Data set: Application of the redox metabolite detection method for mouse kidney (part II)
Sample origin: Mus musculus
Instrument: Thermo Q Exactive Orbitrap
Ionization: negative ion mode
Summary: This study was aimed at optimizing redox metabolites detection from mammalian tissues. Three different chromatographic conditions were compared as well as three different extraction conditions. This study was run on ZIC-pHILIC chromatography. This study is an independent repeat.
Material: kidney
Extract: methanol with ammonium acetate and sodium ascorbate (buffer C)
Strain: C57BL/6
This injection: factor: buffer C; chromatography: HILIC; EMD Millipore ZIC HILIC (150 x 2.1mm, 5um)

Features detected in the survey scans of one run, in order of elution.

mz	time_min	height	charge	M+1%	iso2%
135.045	4.50	1.4e5	-	-	-
350.037	4.50	1.3e5	-	-	-
227.020	4.50	8.5e4	-	-	-
174.077	4.53	4.8e5	-	-	-
147.066	4.53	4.7e5	-	-	-
243.051	4.53	2.7e5	-	-	-
215.067	4.53	1.6e5	-	-	-
197.043	4.53	1.1e5	-	-	-
326.074	4.53	1.1e5	-	-	-
233.060	4.53	8.7e4	-	-	-
125.900	4.53	8.2e4	-	-	-
88.040	4.55	9.7e4	-	-	-
337.071	4.55	9.3e4	-	-	-
169.062	4.55	8.7e4	-	-	-
148.007	4.58	3.6e5	-	-	-
146.054	4.58	1.2e5	-	-	-
270.109	4.58	7.8e4	-	-	-
147.030	4.60	7.7e5	-	-	-
232.925	4.60	4.7e5	-	-	-
138.942	4.60	1.7e5	-	-	-
154.947	4.60	1.7e5	-	-	-
96.970	4.60	1.6e5	-	-	-
321.047	4.60	1.5e5	-	-	-
90.971	4.60	1.4e5	-	-	-
244.130	4.60	1.2e5	-	-	-
168.053	4.60	1.1e5	-	-	-
109.041	4.60	1.1e5	-	-	-
103.004	4.60	9.4e4	-	-	-
112.040	4.60	8.7e4	-	-	-
154.015	4.60	8.3e4	-	-	-
181.051	4.63	6.7e5	-	-	-
166.054	4.63	5.8e5	-	-	-
122.968	4.63	3.0e5	-	-	-
210.026	4.63	1.2e5	-	-	-
251.078	4.63	1.0e5	-	-	-
155.108	4.63	9.2e4	-	-	-
208.986	4.63	8.4e4	-	-	-
157.051	4.63	8.0e4	-	-	-
283.141	4.63	7.7e4	-	-	-
204.034	4.65	2.1e5	-	-	-
180.016	4.65	1.4e5	-	-	-
164.058	4.65	1.2e5	-	-	-
127.040	4.65	1.0e5	-	-	-
182.964	4.65	8.7e4	-	-	-
190.018	4.68	1.3e5	-	-	-
168.014	4.68	1.0e5	-	-	-
196.029	4.70	3.6e5	-	-	-
410.150	4.70	3.3e5	-	-	-
410.088	4.70	2.4e5	1	13	-
492.093	4.70	1.6e5	1	8	-
249.027	4.70	1.6e5	-	-	-
347.043	4.70	1.5e5	-	-	-
448.104	4.70	1.0e5	-	-	-
167.021	4.70	1.0e5	-	-	-
538.087	4.72	1.3e5	1	11	-
91.022	4.73	6.5e5	-	-	-
115.004	4.73	2.8e5	-	-	-
103.999	4.73	2.8e5	-	-	-
433.104	4.73	2.3e5	1	20	-
105.019	4.73	1.4e5	-	-	-
190.072	4.73	1.2e5	-	-	-
182.054	4.73	8.0e4	-	-	-
137.941	4.75	1.6e5	-	-	-
436.093	4.75	1.1e5	-	-	-
131.024	4.77	1.2e5	-	-	-
321.011	4.77	1.1e5	-	-	-
417.097	4.77	8.1e4	-	-	-
279.039	4.80	4.2e5	-	-	-
96.977	4.80	4.0e5	-	-	-
178.018	4.80	3.5e5	-	-	-
266.048	4.80	2.3e5	-	-	-
417.065	4.80	1.6e5	-	-	-
281.036	4.80	1.6e5	-	-	-
391.100	4.80	8.5e4	-	-	-
371.009	4.80	7.8e4	-	-	-
305.037	4.82	3.5e5	-	-	-
309.034	4.82	2.9e5	1	13	-
83.014	4.82	1.9e5	-	-	-
531.095	4.82	9.4e4	1	14	-
299.020	4.82	9.0e4	-	-	-
435.090	4.84	5.1e5	-	-	-
110.061	4.85	5.7e5	-	-	-
105.936	4.85	3.6e5	-	-	-
147.045	4.85	3.1e5	-	-	-
111.016	4.85	2.6e5	-	-	-
116.934	4.85	1.4e5	-	-	-
110.025	4.85	1.1e5	-	-	-
281.018	4.87	4.1e5	1	18	-
408.142	4.87	2.3e5	-	-	-
365.047	4.87	1.3e5	-	-	-
253.131	4.87	1.1e5	-	-	-
417.079	4.87	9.6e4	-	-	-
193.024	4.87	9.2e4	-	-	-
250.060	4.87	8.0e4	-	-	-
76.970	4.90	7.8e5	-	-	-
95.980	4.90	5.9e5	-	-	-
262.039	4.90	5.2e5	-	-	-
516.091	4.90	4.0e5	-	-	-
289.068	4.90	8.7e4	-	-	-
244.029	4.92	4.1e5	-	-	-
112.017	4.92	3.1e5	-	-	-
327.045	4.92	2.2e5	-	-	-
509.114	4.92	2.0e5	-	-	-
107.934	4.92	1.9e5	-	-	-
245.982	4.92	1.1e5	-	-	-
532.064	4.92	1.1e5	-	-	-
244.066	4.94	4.4e5	-	-	-
111.024	4.95	2.4e5	-	-	-
269.067	4.95	1.2e5	-	-	-
296.100	4.95	1.0e5	-	-	-
200.174	4.95	9.8e4	-	-	-
451.067	4.95	9.0e4	-	-	-
199.012	4.95	8.9e4	-	-	-
337.151	4.97	1.7e5	-	-	-
351.051	4.97	1.2e5	-	-	-
96.985	4.97	1.1e5	-	-	-
160.007	4.97	1.1e5	-	-	-
431.588	4.97	9.9e4	2	69	-
224.083	4.97	9.3e4	-	-	-
283.069	4.97	9.0e4	-	-	-
98.025	4.97	8.6e4	-	-	-
241.145	4.97	8.5e4	-	-	-
276.035	4.97	7.8e4	-	-	-
168.030	4.99	4.5e5	-	-	-
136.040	4.99	2.6e5	-	-	-
513.085	4.99	2.3e5	-	-	-
496.115	4.99	2.0e5	-	-	-
411.123	4.99	1.1e5	-	-	-
294.003	4.99	9.5e4	-	-	-
268.049	4.99	8.3e4	-	-	-
263.023	4.99	7.9e4	-	-	-
341.080	5.02	6.4e5	-	-	-
92.051	5.02	5.1e5	-	-	-
224.000	5.02	2.6e5	-	-	-
340.084	5.02	1.7e5	-	-	-
314.198	5.02	1.4e5	-	-	-
203.104	5.02	1.2e5	-	-	-
499.070	5.02	1.0e5	-	-	-
239.060	5.02	9.5e4	-	-	-
244.130	5.02	9.3e4	-	-	-
441.055	5.02	9.3e4	-	-	-
259.046	5.02	8.2e4	-	-	-
301.141	5.02	8.2e4	-	-	-
110.061	5.04	7.9e5	-	-	-
450.084	5.04	5.4e5	-	-	-
333.094	5.04	4.3e5	-	-	-
245.078	5.04	3.9e5	-	-	-
84.009	5.04	3.6e5	-	-	-
160.949	5.04	1.6e5	-	-	-
443.108	5.04	1.3e5	-	-	-
90.030	5.04	1.2e5	-	-	-
451.068	5.04	1.0e5	-	-	-
514.088	5.04	9.0e4	-	-	-
450.052	5.07	6.6e5	1	17	-
104.043	5.07	2.8e5	-	-	-
440.051	5.07	2.4e5	-	-	-
401.083	5.07	2.1e5	1	8	-
517.096	5.07	9.2e4	-	-	-
250.026	5.09	5.8e5	-	-	-
201.058	5.09	3.1e5	-	-	-
234.024	5.09	2.3e5	-	-	-
254.046	5.09	1.9e5	-	-	-
235.171	5.09	1.5e5	-	-	-
297.047	5.09	1.4e5	-	-	-
349.965	5.09	9.3e4	-	-	-
525.062	5.09	8.6e4	-	-	-
328.046	5.12	2.0e5	-	-	-
250.057	5.12	2.0e5	-	-	-
417.057	5.12	1.1e5	-	-	-
72.970	5.12	1.0e5	-	-	-
539.041	5.12	9.8e4	-	-	-
221.155	5.12	9.5e4	-	-	-
282.029	5.12	9.1e4	-	-	-
241.145	5.12	9.0e4	-	-	-
293.124	5.12	7.9e4	-	-	-
242.221	5.12	7.9e4	-	-	-
282.065	5.14	6.8e5	-	-	-
523.068	5.14	5.7e5	-	-	-
219.045	5.14	4.7e5	-	-	-
136.028	5.14	3.9e5	-	-	-
379.101	5.14	3.8e5	-	-	-
305.959	5.14	3.2e5	-	-	-
245.114	5.14	2.2e5	-	-	-
126.020	5.14	1.6e5	-	-	-
253.047	5.14	1.2e5	-	-	-
444.045	5.14	1.1e5	-	-	-
250.064	5.14	1.0e5	-	-	-
411.109	5.14	8.9e4	-	-	-
216.051	5.17	7.4e5	-	-	-
354.013	5.17	4.6e5	-	-	-
336.073	5.17	3.7e5	-	-	-
114.020	5.17	2.3e5	-	-	-
272.021	5.17	1.8e5	-	-	-
269.248	5.17	1.5e5	-	-	-
138.020	5.17	1.3e5	-	-	-
508.075	5.17	1.1e5	-	-	-
353.017	5.17	9.4e4	-	-	-
456.001	5.17	9.2e4	-	-	-
681.092	5.17	8.9e4	-	-	-
425.059	5.17	8.3e4	-	-	-
